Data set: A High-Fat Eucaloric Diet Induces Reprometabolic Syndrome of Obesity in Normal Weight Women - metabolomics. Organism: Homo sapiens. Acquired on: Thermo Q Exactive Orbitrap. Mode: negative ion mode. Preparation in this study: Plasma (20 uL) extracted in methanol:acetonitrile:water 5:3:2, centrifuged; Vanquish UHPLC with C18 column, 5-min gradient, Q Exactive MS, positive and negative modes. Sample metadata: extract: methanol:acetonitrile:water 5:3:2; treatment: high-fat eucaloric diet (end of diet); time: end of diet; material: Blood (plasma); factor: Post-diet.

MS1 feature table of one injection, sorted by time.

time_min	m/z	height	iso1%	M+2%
2.27	205.109	7.8e4	-	-
2.27	129.029	7.1e4	-	-
2.27	256.095	7.1e4	-	-
2.27	168.077	5.5e4	-	-
2.27	139.069	5.3e4	-	-
2.27	688.582	5.8e4	-	-
2.28	271.228	3.0e5	22	-
2.28	375.319	8.9e4	-	-
2.28	267.197	5.9e4	-	-
2.28	116.034	5.2e4	-	-
2.28	343.268	8.3e4	-	-
2.28	87.951	6.7e4	-	-
2.28	453.305	5.7e4	-	-
2.30	233.155	3.3e5	-	-
2.30	342.265	1.5e5	-	-
2.30	356.281	7.4e4	-	-
2.30	243.197	2.6e5	-	-
2.30	313.239	2.2e5	-	-
2.30	247.170	8.0e4	-	-
2.30	373.278	5.8e4	-	-
2.30	817.582	5.2e4	-	-
2.31	197.154	2.4e5	-	-
2.31	166.040	2.0e5	-	-
2.31	341.174	1.7e5	-	-
2.31	167.037	1.2e5	-	-
2.31	149.009	1.2e5	-	-
2.31	129.975	9.8e4	-	-
2.31	343.171	6.6e4	-	-
2.31	417.305	5.5e4	-	-
2.32	531.249	1.7e5	-	-
2.32	453.238	6.7e4	-	-
2.32	178.081	6.9e4	-	-
2.32	298.247	6.6e4	-	-
2.32	231.089	6.5e4	-	-
2.32	169.061	5.4e4	-	-
2.33	295.228	8.9e4	-	-
2.33	409.262	7.6e4	-	-
2.33	194.905	5.8e4	-	-
2.33	404.292	5.6e4	-	-
2.33	831.676	4.8e4	-	-
2.33	329.289	8.1e4	-	-
2.33	514.240	6.3e4	-	-
2.33	228.125	5.8e4	-	-
2.33	389.336	5.7e4	-	-
2.33	196.072	5.4e4	-	-
2.34	223.170	3.2e5	-	-
2.34	509.261	1.0e5	-	-
2.34	468.235	8.1e4	-	-
2.34	283.228	7.5e4	-	-
2.34	534.355	7.3e4	-	-
2.35	189.097	5.6e4	-	-
2.35	188.082	5.0e4	-	-
2.36	127.014	9.1e4	-	-
2.37	250.145	3.1e5	-	-
2.37	217.120	1.1e5	-	-
2.37	259.095	9.4e4	-	-
2.37	389.258	9.3e4	-	-
2.37	135.075	9.2e4	-	-
2.37	256.095	7.4e4	-	-
2.37	164.093	7.3e4	-	-
2.37	106.010	7.2e4	-	-
2.37	149.071	7.2e4	-	-
2.37	209.083	7.1e4	-	-
2.37	112.039	6.6e4	-	-
2.37	212.057	6.2e4	-	-
2.37	125.071	5.9e4	-	-
2.37	172.087	5.8e4	-	-
2.37	155.045	5.5e4	-	-
2.37	106.036	2.1e5	-	-
2.37	106.069	7.4e4	-	-
2.37	101.034	6.0e4	-	-
2.38	211.170	1.2e5	-	-
2.38	228.108	8.3e4	-	-
2.38	141.066	7.5e4	-	-
2.38	206.104	7.4e4	-	-
2.38	139.070	7.1e4	-	-
2.38	221.104	6.4e4	-	-
2.38	124.014	1.8e5	-	-
2.38	828.577	6.1e4	-	-
2.38	136.070	5.5e4	-	-
2.38	143.045	5.3e4	-	-
2.39	816.577	7.1e4	-	-
2.39	87.951	5.5e4	-	-
2.39	481.354	1.2e5	-	-
2.39	473.385	6.3e4	-	-
2.40	408.268	3.3e5	-	-
2.40	249.186	1.6e5	-	-
2.40	290.116	8.3e4	-	-
2.40	268.096	6.9e4	-	-
2.40	232.120	6.8e4	-	-
2.40	858.528	6.7e4	-	-
2.40	171.138	5.9e4	-	-
2.40	144.043	5.8e4	-	-
2.41	467.233	2.7e5	-	-
2.41	257.212	1.9e5	-	-
2.41	545.265	7.6e4	-	-
2.41	267.158	7.6e4	-	-
2.41	101.059	4.8e4	-	-
2.41	275.202	2.8e5	-	-
2.41	136.014	6.3e4	-	-
2.41	375.262	5.7e4	-	-
2.42	472.259	6.2e4	-	-
2.42	854.674	5.1e4	-	-
2.42	361.279	9.4e4	-	-
2.42	129.975	5.8e4	-	-
2.43	375.269	1.3e5	-	-
2.43	831.677	7.2e4	-	-
2.43	779.518	1.6e5	65	-
2.43	392.309	1.0e5	-	-
2.43	532.251	6.9e4	-	-
2.44	521.259	2.2e5	-	-
2.44	463.344	8.7e4	-	-
2.44	514.240	8.6e4	-	-
2.44	614.359	7.9e4	-	-
2.44	449.295	7.9e4	-	-
2.44	696.470	5.6e4	-	-
2.44	72.008	5.2e4	-	-
2.44	299.202	9.4e4	-	-
2.45	299.259	2.2e5	-	-
2.46	119.035	3.7e5	-	-
2.46	382.333	2.4e5	-	-
2.46	535.274	1.0e5	-	-
2.46	135.038	8.8e4	-	-
2.46	122.071	2.8e5	-	-
2.46	81.044	2.7e5	-	-
2.46	165.040	2.4e5	-	-
2.46	190.109	1.3e5	-	-
2.46	162.086	1.1e5	-	-
2.46	223.028	9.1e4	-	-
2.46	139.061	8.8e4	-	-
2.46	205.109	7.4e4	-	-
2.46	84.019	7.1e4	-	-
2.46	232.120	7.0e4	-	-
2.46	220.084	6.9e4	-	-
2.46	139.070	6.8e4	-	-
2.46	149.035	6.5e4	-	-
2.46	317.127	5.9e4	-	-
2.46	96.044	5.9e4	-	-
2.47	397.352	1.3e5	-	-
2.47	341.270	8.1e4	-	-
2.47	215.010	7.6e4	-	-
2.48	483.369	8.5e4	-	-
2.48	587.340	5.8e4	-	-
2.48	178.081	5.2e4	-	-
2.48	127.014	6.3e4	-	-
2.49	251.202	2.3e5	-	-
2.49	492.282	1.4e5	-	-
2.49	521.390	9.8e4	-	-
2.49	139.061	9.6e4	-	-
2.49	373.278	7.1e4	-	-
2.49	890.465	6.7e4	-	-
2.50	533.352	2.0e5	-	-
2.50	513.238	2.0e5	-	-
2.50	377.273	1.9e5	-	-
2.50	527.254	1.2e5	-	-
2.50	417.341	1.0e5	-	-
2.50	470.287	9.8e4	-	-
2.50	810.509	7.5e4	-	-
2.50	612.332	7.4e4	-	-
2.50	522.261	7.2e4	-	-
2.50	155.045	6.9e4	-	-
2.50	106.036	3.1e5	-	-
2.50	786.509	1.7e5	-	-
2.50	106.010	1.0e5	-	-
2.50	121.003	8.9e4	-	-
2.50	816.578	7.6e4	-	-
2.50	212.069	7.6e4	-	-
2.50	244.120	7.2e4	-	-
2.50	189.041	6.2e4	-	-
2.50	84.021	5.6e4	-	-
2.51	473.385	6.9e4	-	-
2.51	721.482	5.5e4	-	-
2.51	72.008	4.6e4	-	-
2.52	441.359	1.1e5	-	-
2.52	465.359	1.3e5	-	-
2.52	437.328	7.3e4	-	-
2.53	787.512	1.0e5	-	-
2.53	517.390	8.2e4	-	-
2.53	271.228	2.1e5	-	-
2.53	323.223	2.1e5	-	-
2.53	607.514	1.8e5	-	-
2.53	685.491	1.3e5	-	-
2.53	345.205	1.3e5	-	-
2.54	119.035	3.3e5	-	-
2.54	190.062	1.4e5	-	-
2.54	209.083	1.3e5	-	-
2.54	154.040	1.1e5	-	-
2.54	256.095	1.1e5	-	-
2.54	220.084	1.0e5	-	-
2.54	256.132	9.6e4	-	-
2.54	123.038	9.3e4	-	-
2.54	178.081	8.7e4	-	-
2.54	205.109	8.5e4	-	-
2.54	190.081	8.2e4	-	-
2.54	206.104	7.9e4	-	-
2.55	171.102	1.5e5	-	-
2.55	375.319	1.2e5	-	-
2.55	131.009	6.7e4	-	-
2.55	201.078	3.3e5	-	-
2.55	180.077	1.9e5	-	-
